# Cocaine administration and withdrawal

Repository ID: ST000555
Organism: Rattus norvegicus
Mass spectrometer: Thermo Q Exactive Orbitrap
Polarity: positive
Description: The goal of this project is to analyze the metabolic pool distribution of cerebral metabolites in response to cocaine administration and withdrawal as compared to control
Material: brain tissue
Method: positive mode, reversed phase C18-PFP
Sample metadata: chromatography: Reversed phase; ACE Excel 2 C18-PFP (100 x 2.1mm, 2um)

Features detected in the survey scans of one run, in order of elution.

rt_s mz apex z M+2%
38 641.0 8.1e4 - -
38 707.7 8.1e4 - -
38 892.5 8.0e4 - -
38 544.6 8.0e4 - -
38 993.5 7.9e4 1 -
38 714.0 7.8e4 - -
38 588.6 7.8e4 1 -
38 202.1 7.8e4 - -
38 871.1 7.7e4 - -
38 695.1 7.7e4 - -
38 670.9 7.6e4 - -
38 584.7 7.6e4 1 -
38 764.0 7.5e4 - -
38 809.9 7.5e4 - -
38 925.1 7.4e4 - -
38 860.7 7.4e4 - -
38 855.8 7.4e4 1 -
38 671.8 7.4e4 - -
38 620.4 7.3e4 - -
38 927.6 7.2e4 - -
38 649.5 7.2e4 - -
38 821.8 7.2e4 1 -
38 883.3 7.1e4 - -
38 635.7 7.1e4 1 -
38 686.3 7.1e4 - -
38 898.6 7.1e4 1 -
38 843.0 7.0e4 - -
38 555.0 7.0e4 - -
38 743.0 6.9e4 - -
38 936.9 6.8e4 - -
38 770.0 6.8e4 - -
38 818.4 6.7e4 1 -
38 811.1 6.7e4 - -
38 939.3 6.7e4 1 -
38 967.8 6.6e4 - -
38 885.4 6.6e4 - -
38 921.3 6.5e4 - -
38 858.7 6.5e4 1 -
38 531.7 6.4e4 1 -
38 697.0 6.4e4 - -
38 863.8 6.3e4 - -
38 591.7 6.3e4 - -
38 624.9 6.3e4 - -
38 621.5 6.3e4 - -
38 960.3 6.2e4 - -
38 652.8 6.2e4 - -
38 740.7 6.2e4 - -
38 784.8 6.2e4 1 -
38 857.7 6.1e4 - -
38 909.7 6.1e4 - -
38 772.5 6.1e4 1 -
38 788.9 6.0e4 - -
38 579.8 5.9e4 - -
38 891.3 5.9e4 - -
38 719.6 5.9e4 - -
38 846.4 5.9e4 - -
38 832.8 5.9e4 - -
38 771.0 5.8e4 - -
38 643.9 5.8e4 - -
38 804.2 5.7e4 - -
38 762.8 5.7e4 - -
38 615.4 5.6e4 - -
38 791.4 5.6e4 - -
38 979.8 5.6e4 - -
38 826.7 5.6e4 - -
38 734.9 5.5e4 - -
38 755.6 5.5e4 - -
38 626.4 5.5e4 - -
38 704.9 5.5e4 - -
38 570.2 5.4e4 1 -
38 955.4 5.4e4 - -
38 364.7 5.4e4 - -
38 656.8 5.4e4 - -
38 970.5 5.3e4 - -
38 514.9 5.3e4 - -
38 506.1 5.3e4 - -
38 704.0 5.2e4 - -
38 623.1 5.2e4 - -
38 665.7 5.2e4 - -
38 923.7 5.2e4 - -
38 854.7 5.2e4 - -
38 700.4 5.1e4 - -
38 724.3 5.1e4 - -
38 961.9 5.1e4 - -
38 674.2 5.1e4 - -
38 464.8 5.0e4 - -
38 964.5 5.0e4 - -
38 875.8 4.9e4 - -
38 545.9 4.8e4 - -
38 831.0 4.8e4 - -
38 792.2 4.8e4 - -
38 845.5 4.8e4 - -
38 756.9 4.8e4 - -
38 691.7 4.8e4 - -
38 869.6 4.7e4 - -
38 601.7 4.6e4 - -
38 555.9 4.6e4 - -
38 737.0 4.6e4 - -
38 728.7 4.6e4 - -
38 553.6 4.5e4 - -
